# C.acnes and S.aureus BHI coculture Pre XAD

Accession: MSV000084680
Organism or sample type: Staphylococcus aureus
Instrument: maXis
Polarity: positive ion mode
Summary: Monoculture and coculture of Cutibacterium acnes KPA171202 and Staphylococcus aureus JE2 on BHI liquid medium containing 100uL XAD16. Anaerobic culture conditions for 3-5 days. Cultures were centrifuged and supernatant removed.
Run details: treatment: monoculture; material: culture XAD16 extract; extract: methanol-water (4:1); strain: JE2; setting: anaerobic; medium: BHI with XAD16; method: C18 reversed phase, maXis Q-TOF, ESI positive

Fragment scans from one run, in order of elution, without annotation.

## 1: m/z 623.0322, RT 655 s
269.9366, 6.5
274.9328, 4.7
289.9432, 6.5
290.9286, 4.6
291.9398, 5.9
311.9497, 4.5
331.9529, 9.4
333.9485, 6.1
351.9606, 7.9
353.9587, 5.0
393.9711, 18.8
413.9739, 13.8
415.9734, 15.2
455.9884, 17.8
457.9886, 5.5
475.9951, 19.5
477.9900, 31.4
478.9894, 6.1
540.0060, 82.9
541.0081, 10.5
558.0184, 33.4
623.0305, 100.0

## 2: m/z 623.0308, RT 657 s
125.9921, 6.0
287.9438, 4.9
289.9420, 4.4
290.9271, 4.3
291.9377, 4.2
329.9573, 3.9
331.9544, 11.9
351.9605, 10.1
353.9518, 3.9
393.9708, 21.5
395.9636, 5.3
413.9749, 14.5
415.9761, 11.4
455.9871, 22.6
456.9879, 3.9
475.9917, 19.4
477.9886, 42.7
478.9968, 4.2
540.0061, 100.0
541.0035, 9.7
558.0131, 37.3
623.0320, 86.7

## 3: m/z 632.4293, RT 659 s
115.0762, 25.8
120.0798, 5.5
157.1235, 56.5
191.1447, 5.5
206.1408, 8.3
215.1638, 15.3
222.1885, 5.1
239.1013, 5.7
251.1904, 5.3
273.2019, 5.3
275.0457, 5.3
279.1401, 5.3
325.2388, 5.0
331.2574, 8.4
353.2328, 6.7
411.2735, 9.2
429.2798, 20.2
459.3439, 7.6
487.3188, 5.3
629.5744, 5.8
632.4341, 100.0

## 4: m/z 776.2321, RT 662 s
167.0529, 26.4
223.0626, 52.6
224.0648, 9.1
225.0400, 12.1
281.0507, 13.4
285.0075, 34.1
286.0078, 10.8
297.0837, 11.5
299.0607, 54.0
300.0592, 22.2
301.0570, 10.4
303.0173, 9.7
355.0673, 100.0
356.0705, 32.8
357.0647, 12.3
359.0270, 52.1
360.0272, 17.6
361.0235, 13.5
371.0998, 16.8
373.0746, 15.0
429.0867, 28.2
430.0879, 11.9

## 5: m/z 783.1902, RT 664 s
144.0666, 4.8
167.0590, 4.8
190.0357, 4.9
225.0492, 8.4
233.0432, 4.8
299.0645, 19.8
300.0884, 6.0
301.0589, 6.1
303.0623, 9.8
355.0681, 4.8
356.0746, 8.1
357.0683, 14.4
358.0725, 10.2
359.0208, 4.9
359.0713, 6.6
361.0266, 11.0
373.1001, 5.5
432.0733, 6.0
433.0775, 5.5
573.3828, 5.5
781.1868, 100.0
783.1876, 40.7

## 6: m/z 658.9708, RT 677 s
97.0997, 16.2
117.0906, 15.8
121.0673, 16.2
153.0526, 13.4
157.1215, 100.0
177.1169, 36.4
215.1633, 48.0
216.1720, 13.5
217.1707, 12.5
233.1739, 16.0
234.1901, 13.0
235.1637, 12.3
273.2029, 19.5
295.2737, 13.0
299.3111, 13.4
353.2284, 17.2
371.2347, 20.2
411.2627, 12.0
429.2820, 21.8
551.3340, 17.2
572.4905, 12.3
614.9737, 11.8

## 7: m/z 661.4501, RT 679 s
157.1228, 25.4
158.1272, 4.5
177.1190, 5.7
179.0617, 4.4
183.0764, 4.6
195.0916, 5.9
197.1188, 10.0
233.1766, 7.5
245.2282, 4.8
251.0883, 5.6
265.1769, 4.3
273.1998, 7.5
300.0476, 4.4
336.1932, 5.8
353.2152, 6.6
371.2568, 5.8
429.2724, 7.9
430.2851, 5.7
659.3328, 4.2
659.5004, 11.1
659.6372, 4.8
661.4513, 100.0

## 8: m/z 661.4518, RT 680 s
115.0777, 5.1
132.1057, 4.2
157.1235, 24.6
158.1305, 10.1
177.1137, 5.1
215.1641, 16.6
216.1799, 6.8
233.1844, 4.3
273.2054, 6.4
313.2028, 4.7
315.0971, 4.2
353.2281, 4.1
405.2146, 4.9
429.2596, 4.1
487.3311, 5.5
489.3608, 5.5
495.2642, 4.4
574.3503, 4.0
643.4504, 5.8
659.4584, 8.1
659.5114, 19.7
661.4542, 100.0

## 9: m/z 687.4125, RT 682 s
210.1660, 4.8
253.1615, 4.9
299.0578, 9.9
356.0710, 6.7
359.0444, 5.4
398.1216, 4.8
528.2330, 4.8
585.5107, 4.8
629.5348, 5.4
645.2728, 5.0
685.4484, 13.2
687.4127, 100.0

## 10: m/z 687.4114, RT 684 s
153.0415, 5.0
166.9928, 5.5
209.0786, 6.8
335.2263, 5.0
685.4406, 23.7
685.5898, 5.7
687.4125, 100.0

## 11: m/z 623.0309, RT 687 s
245.9343, 7.0
274.9330, 7.2
287.9453, 11.2
289.9439, 9.1
329.9680, 10.8
331.9491, 12.7
351.9605, 11.6
371.9690, 8.8
393.9703, 34.9
395.9658, 6.2
413.9816, 11.0
415.9712, 12.6
455.9878, 21.4
457.9762, 6.0
475.9954, 28.6
476.9878, 6.2
477.9875, 46.0
478.9827, 6.5
540.0045, 100.0
541.0037, 12.8
558.0198, 46.0
623.0323, 85.4

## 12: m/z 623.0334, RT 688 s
287.9482, 7.3
289.9382, 9.7
329.9577, 12.6
331.9525, 15.8
351.9603, 8.7
352.9479, 7.9
371.9674, 10.2
373.9630, 6.9
393.9676, 39.0
394.9620, 6.2
413.9805, 19.8
415.9654, 18.0
455.9844, 32.1
457.9829, 8.7
475.9914, 25.4
477.9920, 49.3
540.0052, 100.0
541.0160, 14.5
558.0125, 43.7
559.0116, 5.9
621.4240, 9.6
623.0326, 98.9

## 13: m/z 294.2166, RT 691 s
109.0395, 4.5
125.0734, 16.0
131.0076, 5.4
134.0975, 10.3
137.0702, 16.0
165.1012, 4.6
191.1168, 4.3
192.1046, 5.7
193.1313, 13.9
194.1341, 6.0
221.1637, 35.5
222.1665, 5.8
247.1432, 19.8
248.1478, 9.6
249.1581, 100.0
250.1437, 6.0
250.1671, 8.1
251.1548, 4.1
252.1551, 4.8
292.1958, 4.8

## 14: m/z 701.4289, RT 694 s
148.9888, 3.4
210.0578, 3.6
211.1444, 2.7
298.0153, 2.8
336.9818, 2.8
654.3032, 3.0
701.4330, 100.0

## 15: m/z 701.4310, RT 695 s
188.0126, 4.2
314.1877, 5.0
445.2870, 4.2
589.3773, 4.7
701.4347, 100.0

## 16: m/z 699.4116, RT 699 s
106.0609, 7.4
247.0561, 7.6
373.2776, 7.3
384.0339, 6.9
441.2073, 7.2
473.2145, 7.5
567.3224, 7.4
624.3926, 7.6
695.5782, 8.2
699.4141, 100.0

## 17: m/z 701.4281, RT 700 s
130.1606, 5.7
189.0932, 4.5
258.0905, 4.8
286.1328, 4.5
389.2094, 4.6
530.3035, 4.5
542.3529, 5.0
565.0164, 4.6
699.3386, 4.9
699.4208, 57.5
701.4329, 100.0

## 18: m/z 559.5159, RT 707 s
120.0802, 5.5
138.0221, 5.3
293.1168, 5.0
338.0562, 5.1
367.1680, 5.3
557.4373, 58.2
559.5176, 100.0

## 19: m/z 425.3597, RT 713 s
111.0584, 5.2
132.9869, 8.8
176.0671, 8.1
291.1238, 7.1
375.1733, 7.8
425.3577, 100.0

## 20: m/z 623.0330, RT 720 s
229.0488, 10.6
263.1400, 11.9
270.9806, 10.4
272.9349, 14.2
287.9465, 11.5
290.9272, 13.4
331.9518, 33.8
372.9397, 10.9
393.9706, 38.4
394.9697, 12.5
411.9862, 10.0
413.9734, 44.2
415.9764, 9.2
455.9911, 25.1
457.9958, 14.4
475.9968, 16.8
477.9865, 59.6
540.0049, 100.0
541.0074, 13.3
558.0173, 30.0
620.4354, 9.8
623.0349, 86.3

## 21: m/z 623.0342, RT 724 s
163.1190, 9.5
245.9404, 12.8
265.9371, 9.6
288.9246, 10.2
289.9109, 10.0
329.9647, 9.9
331.9596, 19.7
351.9598, 19.4
391.9816, 17.7
393.9705, 30.9
413.9729, 19.4
414.9558, 12.2
415.9793, 18.0
416.9511, 12.2
455.9906, 50.6
457.9811, 10.8
475.9955, 29.0
477.9903, 42.4
540.0067, 86.6
558.0143, 18.0
559.2219, 11.8
623.0319, 100.0

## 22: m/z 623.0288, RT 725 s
208.9645, 9.0
289.9440, 8.7
329.9595, 9.1
333.9431, 10.6
354.9362, 7.6
373.9608, 9.3
380.1714, 9.2
391.9845, 10.8
393.9756, 15.6
395.9702, 8.1
413.9748, 25.5
455.9873, 14.4
457.9785, 8.7
475.9928, 19.5
477.9816, 21.9
520.0082, 8.2
540.0051, 93.6
541.0009, 35.6
558.0154, 26.8
559.0192, 13.2
621.4227, 9.7
623.0320, 100.0

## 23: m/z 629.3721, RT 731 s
195.0978, 5.7
204.0633, 4.9
225.0376, 5.1
479.1985, 6.6
586.2191, 5.6
586.5248, 5.5
627.3633, 8.5
627.5293, 6.0
629.3746, 100.0

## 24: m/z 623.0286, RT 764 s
133.9730, 11.8
176.0610, 14.2
245.9278, 16.2
249.8965, 17.2
249.9624, 11.6
270.2417, 11.9
289.9452, 21.7
309.0900, 16.0
331.9514, 21.4
336.9447, 12.9
391.9607, 13.4
393.9711, 14.4
413.9768, 19.3
455.9820, 21.9
475.9929, 28.3
477.9980, 32.4
540.0031, 100.0
541.0396, 15.4
558.0179, 36.5
620.4669, 12.3
621.3942, 15.5
623.0355, 67.8

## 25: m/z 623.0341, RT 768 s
105.9877, 15.6
122.0328, 18.1
176.0647, 29.6
286.9534, 13.6
292.0034, 13.4
297.1701, 13.0
301.1561, 16.0
311.1026, 14.3
345.1610, 12.9
393.9666, 27.0
413.9707, 19.7
415.9684, 18.2
455.9832, 28.7
475.9831, 16.8
477.9913, 38.4
479.0066, 14.3
540.0023, 100.0
541.0178, 14.1
558.0109, 19.4
577.2189, 13.2
621.4132, 12.9
623.0289, 76.9

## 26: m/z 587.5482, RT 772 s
179.0464, 5.9
255.1267, 4.6
383.0136, 4.6
558.0148, 10.7
587.5474, 100.0

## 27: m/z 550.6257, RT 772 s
109.0269, 4.7
162.0450, 4.8
171.0827, 5.8
224.0456, 4.3
282.0327, 4.3
305.1385, 13.1
464.1866, 4.3
550.6311, 100.0

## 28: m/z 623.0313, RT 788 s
287.9482, 4.6
289.9449, 8.0
291.9395, 6.8
329.9619, 4.4
331.9555, 11.5
333.9500, 4.3
351.9618, 7.9
353.9556, 6.2
373.9643, 5.5
391.9778, 4.7
393.9706, 27.3
413.9775, 16.8
415.9728, 17.8
455.9890, 21.3
457.9858, 6.1
475.9953, 24.5
477.9901, 45.2
478.9966, 5.2
540.0076, 100.0
541.0077, 11.0
558.0179, 31.5
623.0336, 91.4

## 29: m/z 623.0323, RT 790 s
269.9371, 5.4
287.9500, 5.3
289.9441, 7.0
290.9277, 4.5
329.9589, 4.7
331.9548, 8.5
351.9587, 8.0
352.9464, 3.6
353.9585, 5.5
393.9700, 18.5
395.9639, 4.1
413.9744, 14.5
415.9735, 10.8
455.9871, 17.0
457.9839, 4.9
475.9930, 23.0
477.9885, 34.2
478.9875, 3.8
540.0035, 99.7
541.0077, 13.3
558.0157, 29.3
623.0311, 100.0

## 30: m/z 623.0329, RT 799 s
269.9358, 5.3
289.9435, 6.2
290.9289, 3.7
291.9373, 4.2
331.9546, 10.9
349.9634, 4.1
351.9597, 8.7
353.9562, 4.6
393.9706, 22.5
395.9649, 3.8
413.9766, 13.2
415.9734, 14.4
416.9596, 3.7
455.9861, 20.6
457.9816, 6.7
475.9939, 24.1
477.9886, 41.9
478.9881, 4.8
540.0063, 100.0
541.0089, 12.1
558.0167, 34.2
623.0319, 95.9

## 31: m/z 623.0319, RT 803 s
204.9755, 3.6
269.9369, 3.7
287.9485, 5.3
289.9424, 5.2
290.9265, 4.4
331.9527, 12.1
351.9597, 7.4
353.9543, 3.4
373.9653, 4.8
393.9713, 20.1
395.9672, 3.7
413.9755, 13.1
415.9713, 15.1
455.9872, 18.4
457.9823, 6.5
475.9924, 20.7
477.9888, 35.2
540.0059, 100.0
541.0075, 11.5
558.0160, 31.1
559.0214, 4.2
623.0316, 92.7

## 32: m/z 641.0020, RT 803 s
132.1020, 13.7
244.1272, 30.2
255.9386, 16.9
300.9281, 13.9
325.9469, 15.1
361.0509, 13.7
441.9736, 13.7
501.3562, 13.9
518.0013, 27.2
539.5756, 15.1
582.0258, 16.5
592.8989, 18.9
602.0284, 100.0
603.0220, 22.5
622.0289, 44.5
641.0038, 18.5

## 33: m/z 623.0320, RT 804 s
287.9465, 4.5
289.9431, 6.9
290.9272, 4.2
291.9383, 4.3
329.9573, 4.5
331.9526, 14.6
351.9617, 7.8
353.9569, 5.3
393.9712, 23.4
395.9672, 4.2
413.9777, 15.6
415.9742, 15.5
455.9870, 20.5
457.9854, 7.9
475.9935, 22.5
477.9902, 44.4
478.9879, 4.7
540.0068, 99.3
541.0093, 12.4
558.0159, 32.9
559.0184, 5.0
623.0326, 100.0

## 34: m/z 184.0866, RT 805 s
97.9692, 38.3
100.9339, 10.9
102.9493, 6.4
113.9625, 31.2
116.9738, 45.8
117.9446, 6.9
117.9796, 7.1
124.0879, 5.9
126.9675, 7.3
127.9816, 6.9
131.9745, 100.0
132.9586, 11.4
136.9520, 7.9
149.9831, 8.1
152.0216, 6.0
153.9655, 11.8
154.9651, 8.2
159.9680, 5.6
166.0616, 6.9
166.9951, 6.6
173.9889, 5.6
182.0843, 5.6

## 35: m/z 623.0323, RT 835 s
125.9923, 4.3
287.9459, 4.9
289.9424, 6.4
290.9267, 4.5
311.9465, 3.9
331.9528, 11.9
351.9591, 8.4
353.9567, 5.3
373.9644, 4.2
393.9702, 20.9
395.9682, 4.4
413.9770, 15.4
415.9720, 14.5
455.9874, 20.5
457.9829, 5.7
475.9932, 22.9
477.9887, 37.6
478.9863, 4.1
540.0064, 100.0
541.0082, 11.4
558.0167, 36.6
623.0329, 99.9

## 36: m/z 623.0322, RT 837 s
269.9358, 3.8
287.9455, 4.5
289.9432, 6.2
290.9279, 3.9
329.9563, 4.3
331.9542, 10.3
333.9474, 4.4
351.9595, 9.2
353.9584, 5.2
393.9714, 20.5
413.9771, 13.3
415.9726, 14.3
455.9878, 17.6
457.9832, 7.3
475.9937, 23.6
477.9895, 36.0
478.9901, 3.9
540.0060, 97.9
541.0071, 12.5
558.0179, 33.7
559.0206, 4.7
623.0326, 100.0
